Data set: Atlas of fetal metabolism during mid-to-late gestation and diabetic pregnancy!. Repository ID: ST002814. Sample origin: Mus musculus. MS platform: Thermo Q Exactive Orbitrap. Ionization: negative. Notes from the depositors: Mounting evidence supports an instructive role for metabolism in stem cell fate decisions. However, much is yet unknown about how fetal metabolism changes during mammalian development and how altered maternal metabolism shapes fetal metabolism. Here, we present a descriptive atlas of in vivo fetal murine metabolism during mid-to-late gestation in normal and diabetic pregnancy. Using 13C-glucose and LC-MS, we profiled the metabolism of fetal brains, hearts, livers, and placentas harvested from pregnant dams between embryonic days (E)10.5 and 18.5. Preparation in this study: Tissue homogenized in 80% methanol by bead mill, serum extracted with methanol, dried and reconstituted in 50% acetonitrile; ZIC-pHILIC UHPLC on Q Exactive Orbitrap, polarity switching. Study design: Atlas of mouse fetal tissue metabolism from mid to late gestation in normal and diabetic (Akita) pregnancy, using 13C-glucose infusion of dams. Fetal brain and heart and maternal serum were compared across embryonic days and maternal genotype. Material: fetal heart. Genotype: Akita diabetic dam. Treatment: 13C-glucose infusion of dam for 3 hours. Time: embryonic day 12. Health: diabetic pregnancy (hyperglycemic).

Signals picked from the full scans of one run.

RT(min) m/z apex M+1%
3.85 379.1710 2.1e4 -
3.85 150.0216 2.0e4 -
3.85 202.0710 1.9e4 -
3.85 126.0182 1.3e4 -
3.91 89.0195 1.7e5 -
3.91 182.9875 8.7e4 -
3.91 82.9526 7.7e4 -
3.91 199.9983 5.8e4 -
3.91 92.0288 4.7e4 -
3.91 137.9391 3.8e4 -
3.91 182.9466 3.5e4 -
3.91 166.0463 2.9e4 -
3.91 234.0973 2.5e4 -
3.91 198.0230 2.2e4 -
3.91 180.0654 1.7e4 -
3.91 179.0578 1.7e4 -
3.91 203.0314 1.5e4 -
3.91 326.1865 1.3e4 -
3.96 89.0159 9.6e4 -
3.96 460.1745 7.5e4 24
3.96 292.1395 6.9e4 20
3.96 147.0437 5.2e4 -
3.96 301.1396 4.8e4 -
3.96 92.0383 3.6e4 -
3.96 359.1235 3.4e4 -
3.96 389.1046 3.2e4 -
3.96 178.0246 2.6e4 -
3.96 298.1593 2.6e4 -
3.96 84.9497 2.4e4 -
3.96 138.9400 1.8e4 -
3.96 178.0415 1.8e4 -
3.96 262.1440 1.7e4 -
3.96 239.9914 1.4e4 -
3.96 153.0291 1.3e4 -
3.96 192.1018 1.2e4 -
4.02 92.0420 1.4e5 -
4.02 193.0494 1.1e5 -
4.02 89.0302 6.6e4 -
4.02 90.0352 5.4e4 -
4.02 408.1401 3.4e4 -
4.02 189.0474 3.0e4 -
4.02 197.0306 2.9e4 -
4.02 289.1396 2.5e4 -
4.02 422.0865 2.0e4 -
4.02 399.1227 1.4e4 -
4.02 392.1371 1.2e4 -
4.07 187.0406 1.5e5 -
4.07 190.0506 1.2e5 20
4.07 328.0442 4.8e4 -
4.07 188.0438 4.7e4 -
4.07 221.0110 4.4e4 -
4.07 186.0442 4.1e4 -
4.07 166.0603 3.7e4 -
4.07 189.0546 2.7e4 -
4.07 296.0990 2.6e4 -
4.07 209.0896 2.6e4 -
4.07 182.9442 2.4e4 -
4.07 121.0457 2.1e4 -
4.07 92.9998 2.0e4 -
4.07 120.0440 1.8e4 -
4.07 193.0608 1.8e4 -
4.07 236.1727 1.6e4 -
4.07 141.0179 1.4e4 -
4.07 125.0593 1.4e4 -
4.07 199.0271 1.4e4 -
4.07 156.9418 1.3e4 -
4.07 235.1806 1.2e4 -
4.13 92.0437 1.4e5 -
4.13 89.0171 1.4e5 -
4.13 162.0216 1.2e5 -
4.13 377.1410 9.2e4 -
4.13 89.0276 9.1e4 -
4.13 90.0170 8.7e4 -
4.13 137.0229 7.0e4 -
4.13 243.0612 6.5e4 -
4.13 92.0094 6.3e4 -
4.13 290.0284 4.3e4 -
4.13 312.0102 4.2e4 -
4.13 350.1081 4.0e4 -
4.13 223.0384 3.8e4 -
4.13 571.1570 2.6e4 -
4.13 90.0205 2.2e4 -
4.13 404.1295 1.9e4 -
4.13 316.0436 1.6e4 -
4.13 149.0593 1.5e4 -
4.13 503.2168 1.5e4 -
4.13 253.0797 1.4e4 -
4.13 269.1024 1.4e4 -
4.18 89.0009 1.8e5 -
4.18 92.0431 1.2e5 -
4.18 355.0967 5.5e4 -
4.18 90.0363 5.3e4 -
4.18 233.0828 4.3e4 -
4.18 148.0599 4.0e4 -
4.18 149.0544 3.8e4 -
4.18 305.0870 3.6e4 -
4.18 279.1247 3.1e4 -
4.18 174.0394 3.0e4 -
4.18 184.9345 2.9e4 -
4.18 413.1665 2.1e4 -
4.18 236.0926 2.1e4 -
4.18 145.0128 1.9e4 -
4.18 158.0445 1.9e4 -
4.18 164.0566 1.7e4 -
4.18 230.1137 1.6e4 -
4.18 207.0493 1.6e4 -
4.18 126.0293 1.6e4 -
4.18 317.1241 1.5e4 -
4.23 250.0358 1.6e5 -
4.23 245.0769 1.2e5 -
4.23 184.9667 6.4e4 -
4.23 239.0390 6.1e4 -
4.23 188.9381 5.3e4 -
4.23 272.0179 5.2e4 -
4.23 118.0495 4.1e4 -
4.23 174.0759 3.7e4 -
4.23 421.1672 3.6e4 -
4.23 204.0502 2.7e4 -
4.23 179.0546 2.5e4 -
4.23 159.0285 2.4e4 -
4.23 154.0244 2.3e4 -
4.23 204.9121 2.2e4 -
4.23 171.0035 2.1e4 -
4.23 296.2585 2.1e4 -
4.23 347.1102 2.0e4 -
4.23 244.1181 1.5e4 -
4.23 127.0134 1.3e4 -
4.29 116.0338 1.2e5 -
4.29 122.9659 7.9e4 -
4.29 361.0743 6.9e4 29
4.29 215.0461 5.3e4 -
4.29 382.0523 4.6e4 -
4.29 155.0335 4.1e4 -
4.29 78.9940 3.9e4 -
4.29 162.0758 2.9e4 -
4.29 182.9817 2.4e4 -
4.29 110.0345 2.1e4 -
4.29 243.1228 1.8e4 -
4.29 358.1407 1.4e4 -
4.29 135.0701 1.4e4 -
4.29 173.1170 1.0e4 -
4.34 135.0298 8.4e4 -
4.34 226.0823 7.2e4 -
4.34 181.0163 6.6e4 -
4.34 92.0447 6.1e4 -
4.34 166.0603 4.3e4 -
4.34 172.9566 3.2e4 -
4.34 306.0674 3.0e4 -
4.34 219.0764 2.4e4 -
4.34 159.0760 2.3e4 -
4.34 122.0709 2.2e4 -
4.34 157.0117 2.2e4 -
4.34 128.0702 1.2e4 -
4.39 197.0209 9.3e4 -
4.39 182.9544 8.1e4 -
4.39 207.0763 5.3e4 -
4.39 130.0696 4.0e4 -
4.39 173.9828 3.8e4 -
4.39 363.0893 3.7e4 -
4.39 130.0806 3.3e4 -
4.39 92.0099 2.8e4 -
4.39 291.0397 2.0e4 -
4.39 231.1227 1.5e4 -
4.39 214.0702 1.3e4 -
4.39 113.0341 1.2e4 -
4.45 270.1012 5.2e4 -
4.45 348.0902 3.0e4 -
4.45 448.1745 2.9e4 -
4.45 208.0717 2.0e4 -
4.45 132.0901 1.6e4 -
4.51 306.0571 1.7e5 13
4.51 119.0335 1.7e5 -
4.51 308.0724 6.9e4 -
4.51 302.0347 4.7e4 -
4.51 291.0237 2.3e4 -
4.51 179.9573 1.7e4 -
4.51 131.0828 1.5e4 -
4.51 100.0210 1.2e4 -
4.56 220.0919 1.3e5 15
4.56 280.0778 1.1e5 21
4.56 209.9479 1.0e5 -
4.56 236.9789 9.1e4 -
4.56 300.1192 6.9e4 -
4.56 358.0528 5.1e4 -
4.56 444.1974 4.0e4 -
4.56 123.9873 4.0e4 -
4.56 484.1624 3.6e4 -
4.56 124.9826 3.1e4 -
4.56 235.9526 3.1e4 -
4.56 196.0717 3.0e4 -
4.56 162.9386 2.7e4 -
4.56 322.1132 2.2e4 -
4.56 186.9570 2.0e4 -
4.56 147.9617 1.9e4 -
4.56 449.1768 1.9e4 -
4.56 180.0288 1.7e4 -
4.56 142.0859 1.6e4 -
4.56 161.0919 1.6e4 -
4.56 265.1033 1.6e4 -
4.56 330.1055 1.6e4 -
4.56 200.0513 1.3e4 -
4.56 130.0926 1.2e4 -
4.61 251.0310 1.3e5 -
4.61 152.0086 1.2e5 -
4.61 176.0552 1.2e5 19
4.61 328.0986 6.1e4 -
4.61 130.1015 4.3e4 -
4.61 283.0879 3.5e4 -
4.61 136.0059 3.1e4 -
4.61 350.0805 2.6e4 -
4.61 145.9693 2.0e4 -
4.61 373.0908 1.9e4 -
4.61 349.0853 1.9e4 -
4.61 236.0039 1.5e4 -
4.61 100.0515 1.5e4 -
4.67 281.0982 1.4e5 -
4.67 103.0134 1.1e5 -
4.67 160.0965 7.8e4 -
4.67 239.9865 6.2e4 24
4.67 158.1172 6.1e4 -
4.67 101.9794 5.8e4 -
4.67 179.0656 5.6e4 -
4.67 250.0671 3.6e4 -
4.67 310.0958 3.3e4 -
4.67 130.0810 2.9e4 -
4.67 130.0818 2.4e4 -
4.67 320.0836 2.3e4 -
4.67 142.9946 2.2e4 -
4.67 151.0247 2.2e4 -
4.67 341.1188 1.7e4 -
4.67 185.0917 1.6e4 -
4.67 207.0650 1.6e4 -
4.67 220.1180 1.4e4 -
4.67 311.0991 1.2e4 -
4.67 329.0841 1.1e4 -
4.72 156.0117 1.4e5 -
4.72 201.1120 1.1e5 12
4.72 390.1329 7.0e4 20
4.72 157.0151 5.8e4 -
4.72 264.1081 5.8e4 -
4.72 112.0218 5.4e4 -
4.72 148.0502 3.9e4 -
4.72 184.0967 3.4e4 -
4.72 158.0184 2.9e4 -
4.72 184.9505 2.2e4 -
4.72 170.0446 1.8e4 -
4.72 128.0703 1.1e4 -
4.77 187.0711 1.3e5 9
4.77 202.1073 1.0e5 -
4.77 253.0492 2.5e4 -
4.77 113.0252 1.9e4 -
4.77 476.1692 1.8e4 -
4.77 257.0882 1.7e4 -
4.77 256.0852 1.7e4 -
4.77 131.0083 1.6e4 -
4.77 165.0291 1.2e4 -
4.83 126.0182 1.2e5 -
4.83 150.0380 5.9e4 -
4.83 144.9740 5.2e4 -
4.83 266.0623 5.0e4 -
4.83 209.0402 4.9e4 -
4.83 195.0432 4.5e4 -
4.83 233.0204 4.5e4 -
4.83 189.0869 1.9e4 -
4.83 254.0753 1.9e4 -
4.83 229.0067 1.8e4 -
4.83 284.1435 1.7e4 -
4.83 210.0433 1.6e4 -
4.83 198.0535 1.5e4 -
4.83 512.2528 1.3e4 -
4.83 467.1612 1.3e4 -
4.83 163.0752 1.2e4 -
4.88 139.0134 1.7e5 -
4.88 231.0224 9.7e4 -
4.88 317.0996 6.0e4 -
4.88 74.0233 5.7e4 -
4.88 274.0800 5.6e4 -
4.88 95.0236 5.5e4 -
4.88 283.1326 4.1e4 -
4.88 168.0264 3.8e4 -
4.88 188.0350 3.4e4 -
4.88 357.1328 3.3e4 -
4.88 278.1237 3.3e4 -
4.88 233.0657 3.1e4 -
4.88 296.0727 3.1e4 -
4.88 200.0732 2.8e4 -
4.88 182.0114 2.7e4 -
4.88 153.0291 2.5e4 -
4.88 114.0182 2.2e4 -
4.88 182.9762 2.1e4 -
4.88 104.0338 2.1e4 -
4.88 266.0888 1.9e4 -
4.88 321.0576 1.7e4 -
4.88 127.0497 1.5e4 -
4.88 239.0859 1.5e4 -
4.88 215.1027 1.2e4 -
4.88 94.9912 1.2e4 -
4.88 109.0392 1.2e4 -
4.88 249.0889 1.1e4 -
4.88 240.0457 1.1e4 -
4.88 155.0812 1.1e4 -
4.94 126.9035 1.4e5 -
4.94 267.0728 1.1e5 12
4.94 414.1691 7.3e4 -
4.94 320.1605 4.5e4 -
4.94 166.0461 2.6e4 -
4.94 192.0322 2.4e4 -
4.94 268.0584 1.9e4 -
4.94 219.0974 1.8e4 -
4.94 108.0110 1.7e4 -
4.94 176.0009 1.7e4 -
4.94 203.0550 1.5e4 -
4.94 134.0808 1.3e4 -
4.99 284.0144 1.3e5 -
4.99 203.0661 9.9e4 -
4.99 225.0634 9.7e4 -
4.99 130.0495 8.3e4 -
4.99 155.0335 4.3e4 -
4.99 171.0400 1.7e4 -
4.99 203.1109 1.4e4 -
4.99 206.0764 1.4e4 -
4.99 185.0556 1.3e4 -
5.04 344.0739 1.2e5 -
5.04 346.0898 9.2e4 -
5.04 403.1111 8.3e4 -
5.04 425.1085 7.9e4 -
5.04 437.1679 4.8e4 -
5.04 373.0019 4.5e4 -
5.04 316.1155 4.4e4 -
5.04 158.0445 4.0e4 -
5.04 368.0715 2.4e4 -
5.04 171.0284 1.9e4 -
5.04 155.0448 1.9e4 -
5.04 549.1669 1.8e4 -
5.04 347.0171 1.7e4 -
5.04 274.5820 1.5e4 -
5.04 193.0344 1.3e4 -
5.09 80.9728 1.7e5 -
5.09 198.9622 1.3e5 -
5.09 389.0846 9.4e4 -
5.09 399.1161 8.1e4 -
5.09 199.0145 7.8e4 -
5.09 337.0433 5.2e4 -
5.09 516.1596 4.9e4 -
5.09 182.8973 4.3e4 -
5.09 355.0542 4.1e4 -
5.09 537.0871 4.0e4 -
5.09 389.0485 3.7e4 -
5.09 727.2476 3.3e4 -
5.09 404.1662 2.7e4 -
5.09 602.1969 2.0e4 -
5.09 107.0487 1.8e4 -
5.09 185.0206 1.6e4 -
5.09 184.8931 1.6e4 -
5.09 250.1440 1.6e4 -
5.09 144.9659 1.5e4 -
5.15 632.1709 1.9e5 44
5.15 325.0353 1.1e5 -
5.15 265.0087 1.0e5 -
5.15 716.2048 8.7e4 -
5.15 182.9543 8.0e4 -
5.15 225.0329 7.6e4 -
5.15 399.0594 7.2e4 -
5.15 298.9621 7.1e4 -
5.15 399.1599 5.7e4 -
5.15 182.9478 3.1e4 -
5.15 569.1625 3.0e4 -
5.15 204.0291 2.9e4 -
5.15 358.0898 2.5e4 -
5.15 77.0130 2.1e4 -
5.15 224.0368 2.0e4 -
5.15 132.9657 1.7e4 -
5.15 630.1754 1.6e4 -
5.15 161.0077 1.5e4 -
5.15 162.0182 1.3e4 -
5.20 122.9742 1.9e5 -
5.20 477.0583 9.7e4 -
5.20 182.9375 8.4e4 -
5.20 78.9570 6.7e4 -
5.20 136.0389 5.5e4 -
5.20 99.7707 5.2e4 -
5.20 259.1291 5.1e4 -
5.20 425.0775 4.4e4 -
5.20 406.0707 3.9e4 -
5.20 303.0104 3.8e4 -
5.20 203.0294 3.7e4 -
5.20 607.1115 3.5e4 -
5.20 459.0483 3.1e4 -
5.20 166.0774 2.9e4 -
5.20 865.1155 2.9e4 -
5.20 293.1134 2.1e4 -
5.20 106.0396 1.8e4 -
5.20 613.1519 1.8e4 -
5.20 76.0106 1.7e4 -
5.20 229.1069 1.5e4 -
5.20 153.0907 1.4e4 -
5.20 326.1877 1.4e4 -
5.20 262.1442 1.2e4 -
5.25 199.0441 1.7e5 -
5.25 199.0561 1.5e5 -
